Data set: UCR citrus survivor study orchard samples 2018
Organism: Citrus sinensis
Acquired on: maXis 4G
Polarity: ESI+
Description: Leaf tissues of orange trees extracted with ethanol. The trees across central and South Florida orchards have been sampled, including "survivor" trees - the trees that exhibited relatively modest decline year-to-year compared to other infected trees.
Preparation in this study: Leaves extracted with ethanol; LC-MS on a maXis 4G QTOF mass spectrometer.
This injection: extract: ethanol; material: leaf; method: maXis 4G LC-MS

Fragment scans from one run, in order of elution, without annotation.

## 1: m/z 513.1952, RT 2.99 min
127.039 | 3; 145.061 | 2; 145.105 | 3; 149.096 | 2; 161.093 | 3; 165.089 | 4; 177.053 | 2; 203.071 | 3; 206.052 | 3; 206.082 | 15; 207.065 | 3; 245.081 | 16; 246.091 | 3; 247.104 | 3; 259.101 | 5; 263.091 | 5; 265.103 | 3; 279.166 | 3; 285.085 | 3; 367.143 | 4; 409.146 | 4; 410.147 | 3; 427.158 | 53; 428.159 | 9; 429.153 | 3; 510.213 | 4; 511.208 | 4; 513.196 | 100

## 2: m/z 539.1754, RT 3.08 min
121.026 | 3; 145.061 | 2; 147.043 | 3; 175.039 | 10; 176.074 | 2; 189.089 | 2; 191.033 | 6; 203.032 | 7; 203.070 | 3; 204.038 | 2; 207.065 | 5; 217.086 | 3; 219.142 | 2; 236.093 | 5; 245.082 | 100; 246.086 | 17; 247.089 | 4; 275.089 | 6; 281.079 | 12; 282.085 | 3; 283.058 | 19; 293.096 | 3; 293.175 | 6; 320.188 | 2; 407.136 | 2; 536.175 | 2; 537.179 | 3; 539.176 | 7

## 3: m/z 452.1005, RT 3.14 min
131.050 | 2; 147.043 | 1; 149.098 | 2; 167.105 | 1; 175.039 | 16; 176.044 | 2; 187.039 | 9; 187.111 | 2; 203.070 | 100; 204.074 | 12; 205.079 | 4; 206.082 | 3; 207.081 | 1; 208.027 | 3; 218.082 | 2; 230.044 | 2; 245.082 | 32; 246.083 | 5; 273.063 | 31; 274.068 | 3; 288.087 | 40; 289.091 | 8; 290.094 | 2; 290.135 | 1; 369.154 | 2; 450.143 | 5; 450.244 | 2; 452.104 | 3

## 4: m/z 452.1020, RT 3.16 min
145.048 | 2; 149.097 | 1; 167.113 | 1; 173.048 | 1; 175.042 | 2; 176.069 | 1; 187.038 | 3; 203.071 | 30; 204.074 | 5; 206.082 | 16; 207.083 | 3; 208.033 | 1; 229.085 | 1; 230.045 | 1; 245.081 | 9; 246.084 | 2; 273.063 | 44; 274.066 | 7; 288.032 | 2; 288.087 | 100; 289.090 | 17; 290.092 | 2; 290.183 | 2; 291.091 | 2; 311.145 | 2; 369.151 | 1; 450.141 | 16; 450.238 | 2

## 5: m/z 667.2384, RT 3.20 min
167.072 | 8; 177.057 | 10; 207.065 | 8; 218.114 | 6; 274.079 | 8; 275.082 | 5; 379.261 | 8; 380.168 | 9; 426.225 | 5; 449.232 | 5; 467.237 | 6; 509.244 | 9; 510.259 | 7; 527.261 | 22; 528.256 | 10; 529.268 | 10; 541.281 | 8; 545.278 | 17; 559.288 | 8; 569.273 | 100; 570.276 | 34; 571.299 | 10; 587.218 | 6; 587.282 | 88; 588.286 | 38; 589.284 | 6; 664.218 | 12; 665.274 | 7

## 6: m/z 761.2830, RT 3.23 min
88.041 | 10; 145.062 | 11; 147.083 | 10; 153.129 | 9; 175.038 | 13; 192.063 | 13; 202.085 | 19; 206.082 | 30; 207.065 | 38; 208.076 | 9; 218.077 | 15; 223.099 | 8; 229.089 | 22; 230.119 | 26; 256.102 | 9; 308.093 | 12; 352.144 | 14; 353.134 | 10; 391.139 | 10; 484.149 | 9; 529.189 | 15; 530.183 | 8; 571.196 | 16; 589.209 | 46; 675.245 | 30; 676.252 | 12; 759.268 | 12; 761.278 | 100

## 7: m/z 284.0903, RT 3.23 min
81.070 | 11; 83.050 | 16; 89.060 | 9; 105.069 | 18; 107.083 | 8; 141.072 | 10; 155.058 | 8; 169.067 | 9; 176.076 | 10; 183.169 | 10; 185.096 | 13; 189.054 | 13; 195.099 | 9; 202.061 | 9; 211.076 | 13; 212.151 | 9; 225.130 | 8; 227.006 | 9; 238.081 | 11; 243.097 | 18; 244.109 | 13; 249.149 | 11; 253.105 | 19; 267.107 | 9; 268.127 | 9; 269.079 | 23; 273.074 | 10; 284.090 | 100

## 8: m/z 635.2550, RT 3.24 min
111.077 | 19; 125.060 | 23; 127.040 | 48; 134.061 | 30; 147.044 | 22; 151.037 | 61; 161.095 | 23; 165.091 | 48; 175.039 | 34; 177.057 | 44; 181.050 | 18; 189.091 | 25; 201.007 | 18; 207.064 | 79; 207.097 | 61; 213.055 | 21; 213.102 | 18; 225.116 | 21; 227.076 | 20; 229.089 | 100; 315.130 | 24; 351.151 | 28; 362.123 | 18; 367.204 | 18; 369.154 | 37; 371.115 | 31; 409.207 | 18; 477.178 | 25

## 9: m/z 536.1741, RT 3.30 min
113.020 | 10; 134.059 | 4; 147.045 | 2; 175.039 | 5; 207.066 | 7; 208.066 | 1; 224.107 | 1; 229.085 | 4; 231.101 | 8; 233.078 | 3; 247.103 | 1; 259.096 | 4; 264.102 | 2; 267.151 | 1; 270.112 | 3; 272.133 | 2; 277.110 | 2; 281.079 | 4; 288.120 | 42; 289.125 | 8; 290.142 | 1; 293.105 | 3; 297.074 | 3; 299.087 | 3; 351.112 | 1; 393.150 | 2; 492.183 | 4; 536.174 | 100

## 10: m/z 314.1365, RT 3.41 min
95.085 | 3; 119.087 | 5; 125.100 | 3; 133.104 | 3; 143.108 | 4; 163.037 | 6; 177.052 | 4; 178.082 | 3; 182.101 | 3; 184.045 | 3; 191.022 | 3; 211.093 | 3; 213.159 | 2; 217.057 | 3; 228.096 | 4; 242.102 | 7; 252.189 | 3; 270.076 | 4; 272.061 | 4; 273.109 | 2; 281.138 | 3; 282.123 | 4; 296.127 | 2; 297.124 | 6; 312.121 | 16; 312.161 | 3; 312.220 | 4; 314.137 | 100

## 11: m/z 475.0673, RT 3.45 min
123.081 | 3; 126.998 | 2; 147.045 | 2; 161.057 | 2; 175.040 | 8; 187.075 | 2; 192.070 | 2; 195.082 | 3; 202.079 | 2; 203.071 | 23; 204.074 | 5; 229.090 | 6; 230.091 | 3; 230.998 | 3; 235.140 | 2; 245.081 | 2; 263.163 | 2; 267.061 | 26; 268.065 | 5; 285.072 | 3; 310.109 | 3; 343.063 | 6; 345.056 | 3; 371.062 | 5; 472.135 | 3; 473.135 | 3; 473.222 | 3; 475.067 | 100

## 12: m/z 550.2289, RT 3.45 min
128.061 | 5; 137.059 | 6; 157.062 | 5; 161.060 | 5; 167.073 | 10; 183.113 | 6; 188.070 | 87; 201.054 | 8; 203.177 | 7; 207.064 | 8; 213.053 | 6; 218.079 | 5; 244.093 | 6; 244.134 | 100; 245.138 | 18; 264.073 | 5; 277.083 | 5; 294.117 | 6; 302.099 | 5; 335.091 | 8; 355.119 | 5; 356.119 | 5; 367.118 | 22; 369.134 | 6; 463.164 | 5; 547.179 | 9; 547.285 | 5; 548.220 | 6

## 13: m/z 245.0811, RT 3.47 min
111.046 | 6; 129.072 | 7; 131.048 | 6; 132.050 | 9; 147.046 | 9; 147.072 | 6; 152.065 | 7; 158.061 | 16; 159.042 | 7; 160.957 | 6; 170.039 | 8; 175.042 | 59; 181.094 | 10; 187.042 | 6; 187.074 | 12; 188.076 | 11; 189.056 | 100; 189.091 | 9; 190.062 | 9; 190.134 | 6; 191.031 | 7; 203.069 | 68; 213.050 | 7; 217.089 | 19; 222.082 | 8; 229.085 | 44; 243.103 | 6; 245.084 | 69

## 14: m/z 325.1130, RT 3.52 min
134.060 | 100; 157.061 | 19; 201.053 | 19; 201.161 | 22; 203.035 | 30; 213.061 | 22; 227.068 | 41; 239.071 | 58; 240.075 | 23; 241.048 | 44; 244.108 | 20; 245.080 | 28; 249.057 | 35; 250.060 | 31; 253.089 | 23; 255.048 | 26; 259.097 | 30; 265.087 | 51; 271.095 | 56; 273.109 | 20; 285.111 | 37; 293.080 | 33; 297.110 | 30; 298.117 | 20; 307.091 | 26; 310.079 | 19; 323.148 | 53; 323.193 | 20

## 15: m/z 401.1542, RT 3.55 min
107.048 | 21; 130.067 | 27; 134.108 | 20; 149.105 | 30; 159.031 | 19; 167.073 | 33; 182.029 | 19; 194.071 | 21; 207.105 | 21; 209.093 | 19; 212.069 | 51; 217.086 | 63; 221.078 | 57; 223.080 | 27; 229.086 | 22; 245.083 | 25; 247.097 | 22; 263.106 | 26; 278.103 | 21; 284.055 | 48; 291.105 | 35; 308.098 | 19; 328.084 | 100; 342.093 | 27; 351.082 | 21; 351.128 | 46; 354.699 | 21; 383.151 | 55

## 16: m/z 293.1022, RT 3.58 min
163.037 | 3; 177.055 | 3; 178.026 | 2; 190.062 | 2; 191.032 | 7; 192.039 | 4; 202.063 | 2; 203.070 | 6; 205.048 | 20; 217.051 | 8; 217.086 | 4; 218.059 | 5; 218.091 | 2; 221.047 | 14; 231.119 | 2; 233.081 | 100; 234.085 | 20; 240.093 | 2; 245.083 | 3; 246.087 | 2; 247.095 | 2; 251.074 | 4; 257.082 | 2; 273.132 | 5; 275.090 | 16; 276.095 | 2; 291.125 | 17; 293.102 | 25

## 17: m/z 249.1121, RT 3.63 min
81.070 | 4; 85.065 | 3; 91.052 | 3; 95.051 | 4; 95.083 | 5; 106.989 | 3; 121.028 | 7; 131.049 | 20; 132.052 | 4; 140.096 | 3; 143.087 | 5; 147.086 | 3; 158.035 | 3; 159.045 | 5; 159.079 | 3; 160.047 | 4; 160.114 | 3; 161.059 | 9; 171.084 | 3; 176.051 | 6; 187.094 | 3; 189.054 | 100; 190.060 | 23; 191.072 | 6; 203.071 | 8; 230.994 | 3; 231.104 | 21; 249.114 | 90

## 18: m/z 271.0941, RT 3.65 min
95.063 | 18; 95.087 | 18; 105.036 | 21; 121.029 | 23; 131.050 | 29; 134.061 | 51; 138.063 | 15; 144.019 | 23; 158.997 | 16; 159.113 | 19; 169.084 | 20; 169.994 | 16; 172.077 | 15; 189.052 | 15; 191.108 | 19; 200.075 | 15; 201.091 | 16; 210.058 | 18; 214.048 | 17; 214.093 | 15; 219.170 | 20; 237.185 | 18; 238.045 | 15; 238.068 | 16; 242.071 | 18; 252.182 | 18; 256.137 | 25; 271.096 | 100

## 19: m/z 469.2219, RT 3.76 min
105.018 | 27; 129.071 | 20; 143.089 | 22; 150.053 | 38; 165.070 | 32; 183.079 | 27; 183.115 | 40; 192.068 | 28; 199.152 | 27; 200.073 | 24; 221.128 | 30; 233.132 | 26; 239.100 | 27; 247.119 | 25; 259.131 | 21; 263.144 | 23; 337.176 | 21; 359.186 | 21; 363.168 | 40; 377.207 | 49; 405.211 | 38; 409.206 | 31; 423.217 | 39; 424.233 | 30; 425.226 | 29; 451.223 | 53; 455.206 | 28; 469.227 | 100

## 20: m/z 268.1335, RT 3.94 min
119.086 | 8; 123.014 | 9; 143.083 | 11; 154.061 | 8; 155.072 | 8; 156.081 | 23; 168.082 | 25; 181.081 | 13; 182.096 | 20; 184.072 | 10; 185.082 | 13; 185.136 | 8; 194.101 | 10; 196.113 | 8; 200.109 | 8; 206.098 | 8; 212.078 | 9; 222.128 | 12; 223.103 | 8; 226.085 | 10; 226.112 | 10; 238.124 | 9; 240.134 | 18; 246.066 | 12; 248.143 | 8; 250.120 | 21; 255.069 | 10; 268.134 | 100

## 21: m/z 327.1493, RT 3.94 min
123.038 | 15; 145.066 | 14; 155.087 | 22; 161.060 | 16; 169.057 | 12; 169.102 | 14; 183.079 | 20; 196.071 | 12; 203.035 | 15; 211.076 | 27; 213.059 | 17; 217.052 | 30; 223.094 | 17; 239.070 | 100; 241.048 | 30; 241.086 | 19; 243.099 | 44; 253.085 | 28; 255.067 | 43; 259.096 | 13; 267.065 | 20; 271.097 | 53; 272.099 | 23; 284.098 | 32; 285.114 | 78; 291.078 | 13; 297.113 | 63; 325.128 | 13

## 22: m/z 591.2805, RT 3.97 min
105.068 | 21; 135.117 | 21; 137.058 | 20; 157.100 | 26; 159.084 | 21; 169.098 | 26; 182.074 | 21; 183.118 | 25; 191.032 | 43; 193.107 | 19; 207.068 | 36; 211.147 | 19; 219.124 | 24; 257.119 | 29; 264.134 | 21; 283.094 | 69; 288.088 | 26; 329.103 | 40; 374.199 | 22; 407.222 | 27; 411.211 | 24; 425.232 | 47; 435.213 | 27; 453.229 | 64; 454.234 | 21; 471.244 | 100; 472.245 | 27; 531.265 | 26

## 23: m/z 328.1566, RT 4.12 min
137.025 | 8; 147.042 | 6; 155.088 | 10; 161.129 | 7; 173.130 | 7; 185.058 | 14; 211.075 | 8; 217.047 | 9; 227.070 | 21; 239.069 | 27; 241.053 | 7; 243.066 | 6; 243.098 | 9; 244.068 | 8; 253.089 | 14; 255.064 | 13; 257.079 | 7; 271.095 | 34; 272.090 | 32; 273.102 | 18; 275.203 | 10; 281.083 | 7; 285.109 | 16; 293.210 | 7; 297.078 | 7; 297.116 | 18; 298.118 | 9; 328.161 | 100

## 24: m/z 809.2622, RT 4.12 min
91.067 | 4; 121.029 | 6; 127.038 | 11; 132.044 | 4; 134.059 | 75; 135.063 | 9; 150.056 | 6; 152.070 | 27; 159.029 | 4; 166.051 | 8; 176.070 | 9; 177.055 | 4; 185.097 | 4; 194.083 | 4; 203.068 | 4; 213.082 | 4; 232.099 | 4; 234.112 | 14; 272.092 | 4; 285.112 | 4; 399.155 | 22; 449.211 | 4; 482.164 | 4; 561.212 | 19; 562.215 | 12; 647.202 | 6; 807.364 | 6; 809.261 | 100

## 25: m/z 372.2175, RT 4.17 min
97.066 | 9; 156.080 | 21; 161.137 | 6; 168.082 | 31; 170.098 | 10; 181.089 | 35; 187.116 | 7; 194.095 | 10; 195.106 | 13; 196.111 | 12; 197.082 | 9; 221.114 | 7; 222.126 | 27; 224.143 | 8; 234.127 | 33; 250.121 | 9; 252.140 | 100; 253.142 | 24; 256.096 | 9; 267.986 | 11; 270.154 | 17; 329.019 | 15; 344.037 | 8; 347.036 | 11; 354.137 | 7; 354.209 | 78; 362.059 | 16; 372.217 | 95

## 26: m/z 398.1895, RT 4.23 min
133.050 | 2; 145.063 | 2; 159.117 | 2; 199.099 | 2; 202.171 | 2; 219.173 | 2; 234.115 | 3; 271.126 | 3; 280.127 | 2; 284.133 | 3; 297.161 | 2; 311.151 | 3; 314.156 | 2; 315.164 | 2; 316.147 | 2; 339.145 | 2; 367.161 | 2; 375.185 | 3; 375.687 | 5; 376.697 | 2; 384.196 | 4; 384.695 | 3; 389.189 | 5; 389.684 | 4; 392.689 | 2; 396.179 | 3; 396.248 | 2; 398.190 | 100

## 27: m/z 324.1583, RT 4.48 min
77.038 | 4; 79.054 | 2; 105.034 | 100; 106.037 | 8; 121.064 | 2; 129.070 | 1; 132.082 | 2; 136.075 | 1; 145.092 | 1; 157.094 | 1; 160.076 | 5; 160.115 | 1; 161.077 | 1; 170.071 | 2; 185.095 | 5; 189.093 | 2; 202.124 | 11; 203.127 | 2; 213.054 | 2; 229.076 | 1; 239.070 | 1; 259.094 | 2; 271.098 | 3; 281.081 | 4; 289.182 | 1; 297.109 | 1; 306.145 | 3; 324.157 | 70

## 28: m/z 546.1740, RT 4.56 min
188.038 | 1; 189.055 | 1; 245.082 | 4; 246.083 | 2; 267.063 | 32; 268.065 | 6; 285.076 | 6; 286.076 | 1; 302.101 | 100; 303.104 | 16; 304.115 | 2; 502.155 | 1; 530.141 | 1; 543.334 | 1

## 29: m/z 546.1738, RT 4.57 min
167.071 | 2; 177.054 | 1; 192.061 | 1; 203.035 | 1; 206.082 | 1; 244.060 | 2; 244.100 | 2; 245.083 | 5; 257.082 | 1; 259.100 | 2; 267.063 | 26; 268.066 | 4; 275.088 | 2; 285.074 | 4; 288.090 | 1; 301.101 | 6; 302.101 | 100; 303.069 | 2; 303.105 | 12; 304.101 | 1; 412.116 | 1; 458.170 | 1; 471.169 | 2; 530.151 | 1; 543.166 | 2; 543.229 | 2; 543.331 | 3; 544.234 | 1

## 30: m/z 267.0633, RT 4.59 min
107.088 | 10; 110.014 | 10; 111.077 | 11; 120.090 | 10; 131.051 | 11; 131.082 | 11; 136.120 | 10; 139.052 | 10; 165.069 | 8; 165.089 | 12; 170.089 | 9; 194.091 | 19; 196.117 | 11; 198.083 | 14; 199.076 | 9; 207.107 | 18; 210.127 | 11; 219.100 | 9; 220.107 | 14; 234.075 | 15; 235.134 | 24; 238.152 | 10; 243.063 | 14; 250.118 | 16; 250.159 | 26; 251.209 | 12; 265.113 | 16; 267.066 | 100

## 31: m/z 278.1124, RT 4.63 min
81.033 | 5; 85.064 | 2; 95.050 | 3; 113.060 | 25; 114.063 | 2; 121.028 | 20; 122.032 | 1; 133.027 | 3; 148.041 | 4; 166.051 | 100; 167.053 | 9; 175.076 | 1; 201.054 | 2; 278.110 | 21

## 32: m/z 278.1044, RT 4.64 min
81.034 | 2; 85.065 | 2; 95.049 | 2; 113.060 | 21; 114.063 | 2; 121.029 | 15; 133.028 | 3; 148.040 | 5; 166.050 | 100; 167.053 | 8; 175.074 | 1; 233.079 | 1; 246.077 | 2; 278.106 | 13

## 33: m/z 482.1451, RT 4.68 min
135.116 | 3; 149.133 | 3; 174.055 | 2; 175.040 | 4; 188.073 | 2; 193.105 | 2; 199.146 | 2; 202.051 | 2; 205.047 | 3; 205.196 | 7; 216.067 | 3; 228.107 | 2; 229.086 | 11; 242.086 | 4; 244.061 | 86; 245.064 | 8; 251.069 | 71; 252.072 | 15; 256.061 | 4; 257.068 | 5; 259.096 | 8; 270.076 | 4; 272.056 | 77; 273.058 | 12; 274.071 | 8; 324.125 | 2; 464.135 | 10; 482.145 | 100

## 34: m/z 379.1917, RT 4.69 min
95.010 | 10; 159.009 | 100; 160.010 | 4; 161.006 | 2; 379.192 | 10

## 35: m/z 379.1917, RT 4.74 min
83.055 | 6; 109.065 | 7; 123.056 | 4; 156.092 | 5; 159.009 | 100; 160.011 | 10; 175.037 | 5; 189.053 | 7; 215.081 | 4; 225.072 | 5; 228.037 | 5; 231.101 | 5; 245.083 | 4; 264.073 | 4; 274.051 | 4; 277.181 | 28; 282.100 | 4; 313.148 | 13; 323.180 | 5; 337.107 | 9; 361.137 | 5; 361.193 | 5; 364.189 | 4; 366.135 | 10; 367.115 | 4; 377.194 | 4; 377.236 | 21; 377.395 | 5

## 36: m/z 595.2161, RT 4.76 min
134.060 | 11; 175.036 | 13; 177.055 | 11; 181.085 | 16; 189.051 | 12; 196.111 | 34; 197.114 | 11; 207.065 | 15; 222.042 | 16; 240.050 | 12; 249.059 | 18; 259.078 | 18; 260.082 | 12; 267.162 | 26; 268.086 | 34; 271.094 | 10; 306.153 | 11; 336.139 | 13; 364.122 | 19; 365.124 | 100; 366.127 | 13; 367.150 | 10; 374.128 | 40; 375.133 | 11; 480.162 | 16; 480.673 | 10; 529.188 | 10; 592.294 | 24

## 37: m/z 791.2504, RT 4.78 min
81.034 | 4; 85.027 | 5; 91.054 | 4; 109.029 | 4; 121.029 | 19; 127.038 | 13; 134.060 | 100; 135.064 | 5; 148.075 | 4; 150.056 | 5; 152.071 | 17; 172.121 | 5; 203.069 | 13; 207.065 | 4; 213.035 | 4; 231.056 | 4; 231.101 | 6; 234.114 | 13; 235.113 | 4; 242.120 | 4; 306.149 | 4; 407.237 | 4; 474.112 | 7; 489.180 | 4; 530.182 | 7; 755.230 | 6; 773.243 | 5; 791.249 | 95

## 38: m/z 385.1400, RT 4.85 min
83.049 | 5; 92.050 | 3; 120.013 | 2; 120.045 | 100; 121.046 | 7; 129.070 | 2; 130.067 | 2; 131.049 | 4; 138.056 | 13; 139.060 | 2; 157.065 | 2; 158.096 | 2; 165.055 | 2; 166.049 | 20; 172.076 | 4; 175.041 | 2; 184.077 | 8; 190.082 | 2; 202.089 | 4; 203.094 | 2; 220.098 | 40; 221.100 | 4; 239.118 | 2; 248.091 | 3; 267.091 | 2; 367.138 | 5; 368.129 | 3; 385.142 | 11

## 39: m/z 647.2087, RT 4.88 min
83.048 | 7; 109.029 | 4; 116.049 | 3; 121.027 | 4; 127.038 | 10; 133.064 | 3; 134.060 | 100; 135.064 | 11; 152.070 | 20; 159.030 | 4; 166.049 | 12; 216.101 | 5; 234.114 | 12; 245.081 | 4; 248.092 | 3; 302.103 | 7; 303.102 | 3; 345.240 | 3; 347.157 | 3; 349.143 | 6; 364.105 | 3; 399.094 | 3; 399.156 | 71; 400.160 | 20; 441.166 | 3; 482.166 | 5; 629.202 | 4; 647.207 | 96

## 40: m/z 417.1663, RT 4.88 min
116.051 | 2; 123.085 | 1; 129.067 | 1; 131.081 | 2; 134.060 | 100; 135.063 | 11; 145.062 | 1; 149.096 | 1; 162.076 | 1; 189.056 | 4; 198.092 | 1; 201.058 | 1; 211.060 | 1; 231.116 | 1; 233.088 | 2; 255.063 | 2; 267.070 | 1; 283.089 | 2; 354.136 | 1; 377.228 | 2; 378.235 | 2; 385.158 | 1; 399.164 | 2; 400.175 | 2; 401.106 | 1; 415.098 | 2; 415.157 | 3; 417.170 | 20

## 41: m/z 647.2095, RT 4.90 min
87.006 | 5; 127.042 | 7; 134.060 | 73; 135.062 | 12; 152.070 | 20; 164.070 | 5; 166.049 | 12; 184.104 | 5; 185.063 | 7; 187.078 | 6; 191.067 | 6; 194.082 | 7; 219.179 | 5; 234.115 | 7; 245.082 | 16; 273.060 | 5; 301.134 | 5; 324.082 | 6; 343.111 | 10; 345.245 | 5; 349.140 | 11; 367.158 | 5; 399.155 | 95; 400.157 | 21; 401.164 | 7; 482.165 | 7; 629.191 | 6; 647.212 | 100

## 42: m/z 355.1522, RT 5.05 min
107.084 | 11; 120.046 | 12; 124.036 | 23; 126.000 | 15; 145.102 | 11; 152.012 | 11; 178.110 | 13; 184.990 | 10; 185.069 | 10; 187.071 | 12; 199.085 | 11; 215.054 | 11; 219.102 | 15; 285.074 | 38; 287.090 | 30; 298.096 | 17; 300.039 | 11; 306.102 | 11; 312.120 | 26; 321.081 | 13; 323.207 | 15; 326.106 | 15; 339.149 | 11; 349.147 | 14; 353.137 | 25; 353.192 | 15; 353.229 | 90; 355.156 | 100

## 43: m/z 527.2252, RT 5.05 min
93.071 | 12; 159.084 | 15; 187.040 | 12; 196.113 | 16; 210.091 | 12; 229.085 | 11; 244.100 | 10; 256.063 | 13; 259.100 | 16; 267.066 | 27; 271.102 | 20; 272.092 | 40; 273.067 | 22; 281.082 | 36; 284.167 | 34; 288.088 | 12; 296.103 | 11; 302.106 | 11; 340.109 | 13; 435.173 | 12; 492.217 | 11; 514.143 | 17; 524.249 | 12; 525.154 | 80; 525.244 | 19; 525.322 | 11; 525.689 | 11; 527.222 | 100

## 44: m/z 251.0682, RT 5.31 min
181.090 | 1; 251.069 | 100

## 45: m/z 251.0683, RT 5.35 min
134.059 | 2; 251.069 | 100

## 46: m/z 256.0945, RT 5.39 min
128.063 | 8; 129.166 | 4; 155.089 | 6; 159.045 | 4; 164.048 | 5; 179.035 | 4; 183.041 | 5; 187.079 | 6; 188.038 | 4; 189.056 | 10; 196.079 | 4; 199.072 | 10; 201.055 | 19; 202.086 | 7; 205.051 | 15; 206.045 | 4; 213.057 | 6; 217.048 | 23; 226.063 | 6; 227.072 | 33; 228.078 | 4; 229.051 | 52; 231.069 | 4; 241.082 | 6; 243.015 | 4; 243.059 | 12; 244.072 | 16; 256.097 | 100

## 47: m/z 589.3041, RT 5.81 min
175.039 | 2; 181.088 | 3; 187.039 | 2; 189.050 | 1; 196.113 | 8; 198.131 | 1; 203.071 | 2; 227.070 | 1; 244.058 | 2; 245.080 | 6; 246.080 | 2; 259.100 | 3; 260.097 | 2; 267.160 | 2; 288.087 | 4; 306.146 | 100; 307.151 | 20; 308.161 | 9; 309.169 | 1; 324.159 | 4; 330.141 | 1; 331.141 | 1; 333.205 | 36; 334.213 | 5; 335.208 | 1; 354.135 | 2; 361.236 | 2; 587.247 | 1

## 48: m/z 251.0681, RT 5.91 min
113.059 | 7; 118.918 | 5; 143.000 | 10; 146.105 | 5; 149.093 | 7; 151.091 | 6; 153.123 | 4; 159.119 | 5; 165.071 | 7; 166.065 | 6; 166.083 | 6; 167.104 | 6; 169.095 | 8; 173.046 | 8; 187.147 | 6; 195.082 | 7; 200.059 | 8; 206.051 | 4; 208.123 | 5; 217.106 | 4; 222.104 | 6; 233.158 | 5; 235.167 | 7; 237.065 | 6; 246.095 | 5; 249.102 | 6; 249.179 | 11; 251.071 | 100

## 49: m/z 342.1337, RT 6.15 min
91.054 | 1; 120.045 | 100; 121.029 | 7; 121.048 | 6; 133.068 | 2; 133.105 | 1; 138.053 | 3; 161.096 | 3; 186.090 | 4; 187.096 | 1; 204.103 | 26; 205.088 | 8; 205.104 | 8; 206.094 | 1; 243.097 | 1; 251.194 | 1; 271.051 | 1; 284.058 | 1; 310.073 | 6; 324.128 | 1; 325.091 | 2; 325.245 | 1; 326.102 | 1; 327.127 | 1; 340.120 | 15; 340.269 | 1

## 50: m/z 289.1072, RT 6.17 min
135.116 | 4; 169.064 | 3; 175.034 | 3; 213.051 | 3; 217.070 | 5; 219.029 | 9; 229.085 | 16; 230.047 | 5; 230.086 | 8; 232.093 | 5; 241.073 | 4; 243.061 | 3; 243.085 | 7; 245.077 | 5; 251.067 | 9; 257.062 | 5; 257.087 | 5; 259.061 | 14; 266.072 | 5; 270.069 | 3; 271.079 | 24; 272.089 | 20; 273.063 | 19; 273.117 | 4; 274.069 | 9; 275.076 | 9; 287.112 | 36; 289.106 | 100

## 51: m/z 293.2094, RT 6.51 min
81.069 | 5; 82.067 | 2; 95.086 | 4; 114.089 | 3; 117.103 | 3; 134.061 | 7; 171.136 | 2; 178.029 | 3; 190.063 | 4; 213.055 | 2; 228.095 | 3; 235.202 | 3; 237.080 | 2; 237.143 | 2; 251.032 | 2; 251.069 | 39; 252.072 | 3; 259.097 | 6; 265.285 | 3; 269.078 | 16; 272.163 | 3; 273.064 | 3; 275.195 | 7; 277.278 | 3; 281.080 | 5; 282.083 | 3; 290.077 | 3; 293.209 | 100
